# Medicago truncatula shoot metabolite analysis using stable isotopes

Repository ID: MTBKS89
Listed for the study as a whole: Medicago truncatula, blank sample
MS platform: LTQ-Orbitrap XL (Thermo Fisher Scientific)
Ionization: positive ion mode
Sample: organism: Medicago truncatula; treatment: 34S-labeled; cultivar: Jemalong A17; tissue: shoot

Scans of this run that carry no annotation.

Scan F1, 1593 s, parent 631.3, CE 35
mz[370.3]=40
mz[479.2]=102
mz[490.3]=42
mz[491.4]=131
mz[509.4]=73
mz[510.4]=466
mz[511.2]=1000
mz[587.5]=43
mz[588.5]=51
mz[600.1]=294

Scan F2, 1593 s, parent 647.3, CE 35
mz[285.3]=30
mz[303.2]=57
mz[345.2]=11
mz[492.2]=16
mz[506.2]=15
mz[524.2]=76
mz[571.5]=20
mz[597.3]=15
mz[615.2]=560
mz[629.3]=1000

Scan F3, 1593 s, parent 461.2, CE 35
mz[235.2]=84
mz[299.2]=279
mz[339.1]=347
mz[357.1]=151
mz[375.1]=71
mz[417.2]=952
mz[425.3]=70
mz[442.2]=120
mz[443.0]=1000
mz[444.7]=217

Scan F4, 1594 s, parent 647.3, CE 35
mz[243.2]=13
mz[285.2]=38
mz[303.1]=87
mz[345.1]=14
mz[524.2]=42
mz[571.4]=20
mz[615.3]=440
mz[616.3]=107
mz[629.3]=1000
mz[630.3]=164

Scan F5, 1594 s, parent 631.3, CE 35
mz[369.2]=44
mz[478.2]=99
mz[490.3]=96
mz[508.3]=48
mz[510.2]=1000
mz[587.4]=100
mz[598.8]=31
mz[599.4]=245
mz[612.3]=12
mz[613.3]=41

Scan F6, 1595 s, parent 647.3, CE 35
mz[285.3]=24
mz[286.3]=15
mz[303.2]=30
mz[304.3]=31
mz[524.3]=26
mz[525.2]=55
mz[572.3]=47
mz[615.5]=118
mz[616.3]=778
mz[630.3]=1000

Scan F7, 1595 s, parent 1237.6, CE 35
mz[541.5]=525
mz[907.1]=440
mz[987.7]=328
mz[995.5]=466
mz[1061.7]=381
mz[1181.2]=550
mz[1192.1]=637
mz[1193.0]=315
mz[1193.8]=1000
mz[1203.8]=906

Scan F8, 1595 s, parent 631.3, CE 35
mz[479.3]=94
mz[491.4]=83
mz[509.7]=123
mz[510.5]=341
mz[511.3]=1000
mz[587.5]=139
mz[588.4]=162
mz[599.6]=102
mz[600.3]=471
mz[614.4]=94

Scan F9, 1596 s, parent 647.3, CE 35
mz[243.3]=13
mz[285.3]=37
mz[303.2]=70
mz[313.2]=12
mz[524.3]=27
mz[571.3]=17
mz[615.3]=448
mz[616.4]=95
mz[629.3]=1000
mz[630.3]=205

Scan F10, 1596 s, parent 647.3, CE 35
mz[285.2]=29
mz[303.2]=28
mz[304.3]=27
mz[524.2]=24
mz[525.2]=50
mz[572.3]=44
mz[598.3]=19
mz[615.5]=106
mz[616.2]=831
mz[630.3]=1000

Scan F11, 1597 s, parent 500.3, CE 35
mz[231.0]=334
mz[248.4]=98
mz[249.1]=1000
mz[303.2]=112
mz[321.1]=88
mz[377.1]=45
mz[392.6]=57
mz[464.2]=72
mz[481.5]=83
mz[482.7]=727

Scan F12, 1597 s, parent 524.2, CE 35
mz[343.1]=14
mz[353.3]=10
mz[451.3]=12
mz[492.2]=1000
mz[496.2]=24

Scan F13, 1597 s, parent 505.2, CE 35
mz[287.1]=1000
mz[401.2]=74
mz[417.3]=131
mz[447.4]=12

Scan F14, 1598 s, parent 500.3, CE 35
mz[230.9]=259
mz[249.0]=1000
mz[266.9]=32
mz[303.1]=87
mz[321.0]=84
mz[392.6]=50
mz[464.7]=30
mz[481.3]=21
mz[481.9]=26
mz[482.9]=331

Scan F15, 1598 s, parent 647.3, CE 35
mz[243.2]=10
mz[285.2]=26
mz[303.3]=55
mz[313.2]=13
mz[524.2]=49
mz[571.4]=29
mz[603.4]=10
mz[615.3]=490
mz[629.3]=1000

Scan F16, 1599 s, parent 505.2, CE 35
mz[287.1]=1000
mz[373.4]=11
mz[401.3]=77
mz[417.2]=149

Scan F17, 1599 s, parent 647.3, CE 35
mz[285.1]=24
mz[303.2]=45
mz[304.2]=30
mz[524.2]=21
mz[525.2]=103
mz[526.2]=16
mz[572.4]=47
mz[604.3]=20
mz[616.2]=783
mz[630.3]=1000

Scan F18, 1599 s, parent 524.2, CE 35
mz[343.1]=15
mz[451.3]=12
mz[492.2]=1000
mz[496.2]=20
mz[506.3]=12

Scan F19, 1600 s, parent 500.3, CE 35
mz[231.0]=264
mz[248.9]=1000
mz[266.9]=33
mz[303.0]=75
mz[321.1]=77
mz[377.0]=22
mz[392.9]=32
mz[464.6]=34
mz[481.9]=75
mz[482.9]=301

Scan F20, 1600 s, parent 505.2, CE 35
mz[287.1]=1000
mz[373.4]=10
mz[401.2]=73
mz[417.3]=134

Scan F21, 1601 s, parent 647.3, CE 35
mz[285.3]=30
mz[303.2]=52
mz[492.2]=19
mz[524.2]=158
mz[525.1]=21
mz[571.4]=27
mz[597.3]=13
mz[603.3]=21
mz[615.2]=487
mz[629.3]=1000

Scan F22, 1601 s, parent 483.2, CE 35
mz[231.0]=790
mz[235.1]=302
mz[249.0]=727
mz[303.1]=949
mz[335.2]=357
mz[439.3]=1000
mz[447.2]=298
mz[464.7]=406
mz[465.4]=643
mz[474.1]=316

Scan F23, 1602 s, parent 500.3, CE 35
mz[231.0]=257
mz[249.0]=1000
mz[266.7]=36
mz[303.1]=80
mz[321.0]=81
mz[339.0]=18
mz[392.6]=43
mz[464.3]=35
mz[482.0]=102
mz[482.8]=342

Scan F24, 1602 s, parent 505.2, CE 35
mz[287.1]=1000
mz[401.2]=66
mz[417.3]=125

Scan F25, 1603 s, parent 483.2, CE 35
mz[231.1]=879
mz[235.1]=507
mz[249.0]=409
mz[303.0]=1000
mz[320.9]=380
mz[335.3]=306
mz[379.2]=308
mz[395.2]=317
mz[439.2]=778
mz[465.3]=851

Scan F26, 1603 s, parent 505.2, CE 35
mz[287.1]=1000
mz[288.1]=202
mz[401.2]=69
mz[402.3]=30
mz[417.3]=118
mz[418.3]=53

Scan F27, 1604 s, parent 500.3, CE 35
mz[231.0]=230
mz[249.0]=1000
mz[266.9]=32
mz[303.1]=84
mz[321.1]=74
mz[392.8]=39
mz[465.0]=30
mz[481.1]=34
mz[482.2]=128
mz[483.0]=248

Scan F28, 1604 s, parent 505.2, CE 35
mz[287.1]=1000
mz[401.2]=82
mz[417.3]=142
mz[447.4]=10

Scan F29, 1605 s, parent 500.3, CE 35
mz[248.9]=347
mz[250.0]=233
mz[397.3]=525
mz[455.3]=294
mz[456.7]=140
mz[457.4]=924
mz[465.3]=175
mz[482.2]=268
mz[483.3]=1000
mz[484.0]=114

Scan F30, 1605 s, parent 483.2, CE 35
mz[231.1]=427
mz[235.1]=458
mz[303.1]=616
mz[335.2]=464
mz[379.3]=400
mz[395.3]=416
mz[437.3]=255
mz[439.3]=906
mz[464.3]=358
mz[465.3]=1000

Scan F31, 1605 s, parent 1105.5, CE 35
mz[649.6]=353
mz[685.2]=342
mz[907.7]=425
mz[937.5]=991
mz[994.8]=510
mz[1020.6]=1000
mz[1023.3]=361
mz[1059.5]=394
mz[1061.8]=542
mz[1069.9]=310

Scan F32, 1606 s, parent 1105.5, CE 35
mz[423.3]=359
mz[471.2]=632
mz[581.4]=292
mz[599.2]=355
mz[603.2]=335
mz[629.3]=511
mz[635.1]=297
mz[665.1]=523
mz[793.0]=623
mz[959.2]=1000

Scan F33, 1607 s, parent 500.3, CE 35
mz[216.2]=78
mz[231.0]=350
mz[249.0]=1000
mz[303.0]=83
mz[320.9]=77
mz[377.2]=86
mz[465.0]=87
mz[481.3]=122
mz[482.3]=346
mz[482.9]=392

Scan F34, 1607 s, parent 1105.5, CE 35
mz[599.0]=555
mz[683.4]=448
mz[734.5]=477
mz[764.3]=430
mz[981.2]=708
mz[1053.5]=444
mz[1062.6]=966
mz[1073.9]=730
mz[1077.8]=625
mz[1079.2]=1000

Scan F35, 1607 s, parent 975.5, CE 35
mz[613.4]=277
mz[631.2]=712
mz[637.1]=244
mz[648.5]=223
mz[649.4]=275
mz[829.0]=1000
mz[925.6]=231
mz[931.5]=379
mz[943.5]=590
mz[952.9]=280

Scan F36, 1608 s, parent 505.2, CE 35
mz[287.1]=1000
mz[373.4]=13
mz[401.3]=96
mz[417.2]=157
mz[447.2]=16
mz[461.2]=18
mz[486.7]=14
mz[487.4]=18

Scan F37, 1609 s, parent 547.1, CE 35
mz[177.1]=42
mz[257.2]=67
mz[273.3]=42
mz[299.2]=654
mz[301.1]=1000
mz[325.2]=24
mz[341.2]=24
mz[379.2]=36
mz[483.2]=27
mz[529.2]=74

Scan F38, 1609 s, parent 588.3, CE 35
mz[248.9]=238
mz[315.1]=448
mz[341.2]=193
mz[359.1]=1000
mz[377.2]=848
mz[395.0]=995
mz[543.3]=327
mz[544.3]=519
mz[569.2]=500
mz[570.2]=761

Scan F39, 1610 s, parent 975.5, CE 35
mz[392.6]=569
mz[631.4]=529
mz[649.1]=573
mz[728.4]=446
mz[823.5]=950
mz[829.3]=781
mz[830.1]=707
mz[872.6]=533
mz[957.9]=1000
mz[962.4]=701

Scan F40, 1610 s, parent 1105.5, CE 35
mz[523.5]=619
mz[583.3]=386
mz[777.1]=393
mz[786.3]=443
mz[965.5]=400
mz[989.4]=675
mz[1020.5]=790
mz[1052.9]=711
mz[1059.5]=1000
mz[1077.8]=433

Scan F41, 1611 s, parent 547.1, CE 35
mz[177.2]=48
mz[257.2]=68
mz[273.1]=56
mz[299.2]=738
mz[300.4]=134
mz[301.1]=1000
mz[302.2]=148
mz[379.3]=38
mz[483.3]=31
mz[529.1]=77

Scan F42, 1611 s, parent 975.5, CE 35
mz[437.5]=748
mz[455.3]=439
mz[473.0]=570
mz[631.2]=482
mz[649.0]=970
mz[812.7]=477
mz[828.7]=989
mz[829.4]=1000
mz[957.4]=660
mz[959.7]=517

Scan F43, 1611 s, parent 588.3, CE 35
mz[249.0]=238
mz[315.0]=284
mz[359.0]=809
mz[377.0]=788
mz[395.1]=778
mz[500.1]=197
mz[543.3]=448
mz[544.3]=635
mz[569.2]=558
mz[570.4]=1000

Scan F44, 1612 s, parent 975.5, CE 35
mz[798.9]=652
mz[820.1]=383
mz[825.6]=637
mz[830.2]=1000
mz[838.9]=515
mz[876.6]=558
mz[913.3]=378
mz[932.3]=595
mz[944.5]=418
mz[959.4]=436

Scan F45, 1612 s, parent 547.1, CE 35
mz[177.2]=49
mz[258.2]=48
mz[273.2]=42
mz[299.1]=376
mz[300.2]=694
mz[301.2]=596
mz[302.2]=1000
mz[380.2]=55
mz[484.2]=67
mz[530.1]=118

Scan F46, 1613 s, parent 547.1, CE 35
mz[177.2]=40
mz[257.2]=61
mz[273.2]=37
mz[299.2]=708
mz[300.4]=139
mz[301.2]=1000
mz[302.2]=132
mz[379.2]=31
mz[483.2]=39
mz[529.1]=74

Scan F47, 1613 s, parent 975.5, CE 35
mz[437.3]=261
mz[613.4]=242
mz[631.2]=305
mz[649.2]=400
mz[667.0]=373
mz[828.8]=1000
mz[829.5]=942
mz[928.1]=366
mz[931.4]=518
mz[956.9]=475

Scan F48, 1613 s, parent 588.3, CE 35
mz[249.1]=186
mz[315.1]=198
mz[359.1]=594
mz[377.0]=612
mz[395.1]=505
mz[526.3]=181
mz[543.3]=255
mz[544.3]=750
mz[569.2]=379
mz[570.2]=1000

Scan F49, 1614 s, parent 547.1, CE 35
mz[177.1]=47
mz[257.2]=55
mz[258.3]=74
mz[274.3]=55
mz[299.2]=402
mz[300.3]=750
mz[301.3]=624
mz[302.2]=1000
mz[380.3]=45
mz[530.3]=132

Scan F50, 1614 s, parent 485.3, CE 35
mz[177.1]=243
mz[269.3]=217
mz[287.3]=284
mz[305.3]=1000
mz[323.1]=649
mz[381.3]=127
mz[439.2]=178
mz[441.3]=213
mz[449.3]=163
mz[467.4]=488

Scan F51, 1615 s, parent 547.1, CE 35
mz[177.1]=47
mz[257.2]=44
mz[258.2]=54
mz[299.2]=396
mz[300.2]=654
mz[301.2]=586
mz[302.2]=1000
mz[380.3]=41
mz[484.3]=56
mz[530.2]=130

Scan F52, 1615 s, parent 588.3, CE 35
mz[230.9]=97
mz[249.0]=91
mz[315.1]=95
mz[341.1]=87
mz[359.0]=305
mz[377.2]=273
mz[395.0]=309
mz[526.3]=170
mz[544.2]=644
mz[570.2]=1000

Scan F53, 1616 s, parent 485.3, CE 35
mz[177.1]=590
mz[269.3]=202
mz[287.2]=250
mz[305.2]=507
mz[323.3]=387
mz[438.2]=225
mz[439.3]=440
mz[441.3]=472
mz[455.2]=194
mz[467.3]=1000

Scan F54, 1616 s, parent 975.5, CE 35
mz[447.1]=270
mz[455.6]=353
mz[616.1]=206
mz[633.3]=326
mz[753.5]=323
mz[798.9]=713
mz[829.2]=1000
mz[925.5]=881
mz[931.4]=668
mz[957.2]=288

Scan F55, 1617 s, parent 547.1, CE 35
mz[177.1]=62
mz[257.2]=78
mz[273.3]=45
mz[299.2]=795
mz[300.4]=186
mz[301.2]=1000
mz[302.3]=153
mz[341.1]=31
mz[483.2]=34
mz[529.2]=64

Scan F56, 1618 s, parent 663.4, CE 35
mz[285.3]=258
mz[303.2]=409
mz[331.1]=189
mz[345.2]=222
mz[363.2]=838
mz[501.1]=166
mz[540.2]=392
mz[630.7]=211
mz[631.3]=1000
mz[645.2]=901

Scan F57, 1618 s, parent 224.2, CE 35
mz[182.3]=25
mz[183.0]=98
mz[195.3]=17
mz[196.2]=89
mz[201.0]=12
mz[207.1]=1000
mz[208.1]=20
mz[209.2]=67

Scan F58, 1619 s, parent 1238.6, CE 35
mz[457.2]=1000
mz[503.3]=227
mz[567.1]=173
mz[603.1]=157
mz[615.0]=149
mz[649.0]=588
mz[665.0]=155
mz[679.0]=169
mz[780.9]=134
mz[824.8]=485

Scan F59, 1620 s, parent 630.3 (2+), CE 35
mz[467.2]=208
mz[497.4]=268
mz[498.3]=238
mz[519.2]=526
mz[533.3]=288
mz[542.3]=982
mz[564.3]=1000
mz[612.3]=240
mz[775.2]=373
mz[1127.3]=742

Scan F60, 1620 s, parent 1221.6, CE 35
mz[543.0]=35
mz[635.4]=38
mz[778.9]=36
mz[799.2]=36
mz[866.1]=47
mz[878.1]=181
mz[889.9]=171
mz[978.1]=161
mz[990.1]=269
mz[1090.1]=1000

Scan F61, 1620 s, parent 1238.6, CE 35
mz[457.1]=1000
mz[503.1]=452
mz[567.2]=174
mz[603.0]=199
mz[614.9]=266
mz[631.4]=191
mz[649.2]=872
mz[678.4]=230
mz[780.9]=285
mz[824.9]=606

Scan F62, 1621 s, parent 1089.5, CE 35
mz[413.5]=365
mz[498.1]=270
mz[621.2]=410
mz[741.7]=259
mz[854.5]=265
mz[884.7]=201
mz[927.4]=547
mz[1044.9]=320
mz[1045.8]=438
mz[1071.2]=1000

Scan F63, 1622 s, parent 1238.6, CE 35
mz[439.3]=187
mz[457.3]=1000
mz[503.1]=364
mz[567.2]=152
mz[603.0]=198
mz[615.1]=154
mz[649.1]=736
mz[678.8]=219
mz[824.8]=549
mz[956.8]=209

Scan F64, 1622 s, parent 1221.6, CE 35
mz[766.0]=41
mz[777.9]=112
mz[866.0]=53
mz[878.1]=171
mz[890.1]=125
mz[978.0]=120
mz[990.0]=303
mz[1069.8]=42
mz[1090.0]=1000
mz[1090.8]=51

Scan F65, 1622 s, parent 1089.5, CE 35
mz[731.5]=379
mz[762.1]=1000
mz[821.4]=216
mz[860.1]=789
mz[877.4]=239
mz[893.9]=244
mz[941.5]=785
mz[1026.8]=880
mz[1037.4]=336
mz[1045.7]=536

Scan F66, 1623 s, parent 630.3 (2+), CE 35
mz[489.2]=244
mz[497.4]=302
mz[498.4]=240
mz[519.3]=683
mz[533.2]=302
mz[542.3]=864
mz[564.2]=1000
mz[757.1]=280
mz[775.3]=416
mz[1127.3]=940

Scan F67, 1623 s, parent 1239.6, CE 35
mz[439.4]=225
mz[456.7]=220
mz[457.4]=1000
mz[503.2]=332
mz[567.1]=190
mz[614.8]=174
mz[631.3]=252
mz[649.2]=679
mz[678.9]=182
mz[824.7]=681

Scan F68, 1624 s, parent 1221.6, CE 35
mz[778.2]=99
mz[877.9]=189
mz[890.2]=174
mz[978.0]=333
mz[979.0]=128
mz[990.0]=296
mz[1090.1]=1000
mz[1091.1]=155
mz[1157.4]=103
mz[1190.3]=103

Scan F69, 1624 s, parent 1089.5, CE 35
mz[687.5]=187
mz[793.3]=210
mz[805.0]=234
mz[814.9]=239
mz[865.8]=155
mz[916.4]=146
mz[1011.1]=1000
mz[1045.3]=161
mz[1057.7]=150
mz[1073.5]=441

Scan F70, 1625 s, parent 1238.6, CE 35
mz[457.3]=1000
mz[567.1]=326
mz[602.8]=173
mz[615.1]=275
mz[631.7]=265
mz[648.7]=267
mz[649.4]=536
mz[679.4]=147
mz[824.5]=246
mz[1154.3]=173

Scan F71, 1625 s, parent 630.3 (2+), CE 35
mz[497.4]=293
mz[498.4]=269
mz[519.2]=639
mz[533.4]=217
mz[542.1]=1000
mz[564.3]=911
mz[757.1]=226
mz[775.1]=399
mz[849.2]=217
mz[1127.4]=921

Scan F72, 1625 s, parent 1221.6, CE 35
mz[778.2]=145
mz[878.2]=245
mz[879.1]=176
mz[890.1]=122
mz[978.2]=257
mz[990.0]=451
mz[991.2]=108
mz[1089.9]=1000
mz[1091.1]=215
mz[1221.6]=281

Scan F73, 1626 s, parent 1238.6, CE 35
mz[457.2]=1000
mz[503.2]=285
mz[567.1]=183
mz[603.0]=208
mz[615.0]=173
mz[631.3]=123
mz[649.0]=777
mz[679.0]=195
mz[824.9]=438
mz[956.7]=230

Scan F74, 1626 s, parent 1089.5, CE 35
mz[554.4]=365
mz[719.1]=277
mz[751.6]=1000
mz[767.8]=716
mz[833.4]=284
mz[957.4]=622
mz[1016.1]=373
mz[1045.1]=647
mz[1045.7]=643
mz[1071.3]=873

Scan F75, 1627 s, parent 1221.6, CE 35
mz[555.1]=65
mz[667.1]=114
mz[767.2]=68
mz[846.1]=55
mz[865.8]=116
mz[878.1]=174
mz[890.3]=114
mz[978.1]=239
mz[990.0]=503
mz[1090.0]=1000

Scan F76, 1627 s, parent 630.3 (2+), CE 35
mz[497.4]=249
mz[498.3]=232
mz[519.3]=708
mz[533.4]=207
mz[542.1]=812
mz[555.3]=236
mz[564.3]=1000
mz[757.2]=196
mz[775.1]=383
mz[1127.3]=873

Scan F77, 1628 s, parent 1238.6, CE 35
mz[413.3]=125
mz[457.3]=1000
mz[503.3]=391
mz[603.3]=142
mz[631.2]=117
mz[649.1]=805
mz[807.2]=185
mz[811.1]=119
mz[824.7]=556
mz[956.7]=168

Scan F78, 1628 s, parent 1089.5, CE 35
mz[457.3]=385
mz[774.0]=406
mz[912.9]=386
mz[957.3]=435
mz[1036.8]=458
mz[1043.5]=1000
mz[1045.5]=543
mz[1069.2]=534
mz[1071.2]=937
mz[1072.6]=627

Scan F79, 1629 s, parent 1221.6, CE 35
mz[655.2]=68
mz[766.2]=92
mz[857.9]=144
mz[866.0]=87
mz[878.1]=290
mz[890.0]=277
mz[978.1]=419
mz[990.1]=446
mz[1090.0]=1000
mz[1107.5]=91

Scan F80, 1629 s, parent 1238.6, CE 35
mz[457.3]=565
mz[899.5]=385
mz[994.3]=368
mz[1024.1]=357
mz[1030.4]=331
mz[1061.4]=364
mz[1076.4]=549
mz[1194.5]=354
mz[1220.5]=717
mz[1222.0]=1000

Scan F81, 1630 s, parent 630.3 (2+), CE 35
mz[489.3]=218
mz[519.2]=387
mz[542.3]=497
mz[564.3]=726
mz[585.4]=1000
mz[586.4]=431
mz[597.2]=205
mz[598.3]=276
mz[775.1]=271
mz[1127.5]=489

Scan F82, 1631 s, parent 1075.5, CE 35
mz[457.2]=625
mz[503.0]=421
mz[602.9]=245
mz[648.5]=444
mz[649.2]=1000
mz[781.0]=379
mz[810.9]=446
mz[942.8]=674
mz[1029.5]=251
mz[1056.3]=287

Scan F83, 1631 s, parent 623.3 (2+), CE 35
mz[497.4]=459
mz[502.4]=538
mz[519.3]=483
mz[533.3]=1000
mz[542.2]=266
mz[557.3]=369
mz[592.2]=333
mz[609.3]=209
mz[1083.4]=209
mz[1113.4]=851

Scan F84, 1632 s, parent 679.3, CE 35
mz[333.2]=35
mz[351.3]=24
mz[508.3]=39
mz[522.3]=283
mz[540.3]=287
mz[597.2]=21
mz[615.3]=36
mz[629.3]=125
mz[647.2]=1000
mz[661.3]=64

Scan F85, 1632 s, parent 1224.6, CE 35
mz[457.2]=690
mz[603.1]=1000
mz[653.3]=673
mz[861.6]=712
mz[958.3]=608
mz[983.3]=499
mz[1049.3]=411
mz[1137.4]=611
mz[1178.0]=710
mz[1192.6]=631

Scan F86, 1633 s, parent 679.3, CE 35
mz[333.3]=39
mz[508.3]=53
mz[522.3]=349
mz[523.3]=40
mz[540.3]=413
mz[615.1]=41
mz[629.2]=104
mz[647.2]=1000
mz[648.3]=100
mz[661.3]=66

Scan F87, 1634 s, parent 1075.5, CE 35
mz[449.6]=165
mz[577.8]=171
mz[731.3]=194
mz[852.1]=186
mz[945.5]=245
mz[1012.4]=166
mz[1031.2]=190
mz[1032.1]=256
mz[1043.6]=1000
mz[1057.4]=326

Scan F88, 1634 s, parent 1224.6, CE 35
mz[505.2]=405
mz[588.1]=457
mz[627.3]=494
mz[922.3]=602
mz[989.9]=432
mz[1027.4]=360
mz[1180.6]=841
mz[1206.2]=502
mz[1209.4]=1000
mz[1210.4]=865

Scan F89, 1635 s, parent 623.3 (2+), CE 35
mz[497.3]=314
mz[502.1]=539
mz[519.3]=462
mz[533.3]=1000
mz[542.2]=337
mz[557.2]=358
mz[579.3]=204
mz[592.3]=237
mz[1083.7]=200
mz[1113.5]=802

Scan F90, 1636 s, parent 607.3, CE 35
mz[287.3]=118
mz[305.2]=232
mz[323.2]=339
mz[341.2]=337
mz[359.2]=120
mz[553.2]=254
mz[561.2]=93
mz[571.1]=696
mz[588.3]=131
mz[589.0]=1000

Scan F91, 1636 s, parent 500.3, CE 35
mz[249.1]=571
mz[377.1]=253
mz[409.0]=262
mz[456.3]=195
mz[464.0]=229
mz[464.8]=136
mz[468.4]=137
mz[482.2]=1000
mz[483.0]=396
mz[491.3]=135

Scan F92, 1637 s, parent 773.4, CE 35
mz[273.3]=91
mz[473.5]=107
mz[513.2]=110
mz[563.4]=110
mz[597.4]=196
mz[610.3]=85
mz[679.5]=91
mz[729.4]=1000
mz[737.3]=210
mz[755.3]=567

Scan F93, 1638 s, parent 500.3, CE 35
mz[217.1]=120
mz[231.1]=121
mz[249.0]=731
mz[304.9]=157
mz[408.3]=145
mz[409.0]=308
mz[457.4]=109
mz[464.7]=216
mz[481.5]=146
mz[482.7]=1000

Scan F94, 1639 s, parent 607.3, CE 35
mz[340.9]=235
mz[359.2]=263
mz[532.0]=177
mz[553.2]=183
mz[563.4]=464
mz[571.5]=189
mz[574.4]=140
mz[575.2]=199
mz[588.6]=152
mz[589.2]=1000

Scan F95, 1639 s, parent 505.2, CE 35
mz[257.3]=23
mz[287.2]=42
mz[357.3]=11
mz[401.2]=1000
mz[487.4]=16

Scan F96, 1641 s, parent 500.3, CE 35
mz[217.0]=168
mz[231.1]=103
mz[249.0]=677
mz[305.0]=142
mz[409.0]=274
mz[455.2]=98
mz[457.3]=139
mz[464.4]=93
mz[481.5]=200
mz[482.8]=1000

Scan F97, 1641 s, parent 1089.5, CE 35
mz[495.6]=268
mz[639.6]=252
mz[664.1]=455
mz[738.2]=406
mz[878.0]=409
mz[902.9]=625
mz[915.5]=520
mz[959.7]=266
mz[975.7]=563
mz[1075.4]=1000

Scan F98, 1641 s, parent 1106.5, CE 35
mz[439.3]=544
mz[457.5]=981
mz[603.6]=459
mz[649.0]=1000
mz[922.7]=548
mz[949.4]=460
mz[962.5]=542
mz[994.9]=512
mz[1042.6]=637
mz[1087.9]=378

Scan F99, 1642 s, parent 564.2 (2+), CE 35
mz[410.2]=41
mz[467.3]=62
mz[476.2]=173
mz[498.3]=1000
mz[542.3]=39
mz[546.3]=153
mz[555.3]=226
mz[699.4]=28
mz[717.3]=42
mz[849.1]=31

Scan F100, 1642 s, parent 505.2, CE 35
mz[257.2]=167
mz[287.2]=108
mz[357.3]=14
mz[401.2]=1000
mz[417.4]=17
mz[419.1]=12
mz[458.3]=13
mz[461.3]=15
mz[486.2]=13
mz[487.3]=33
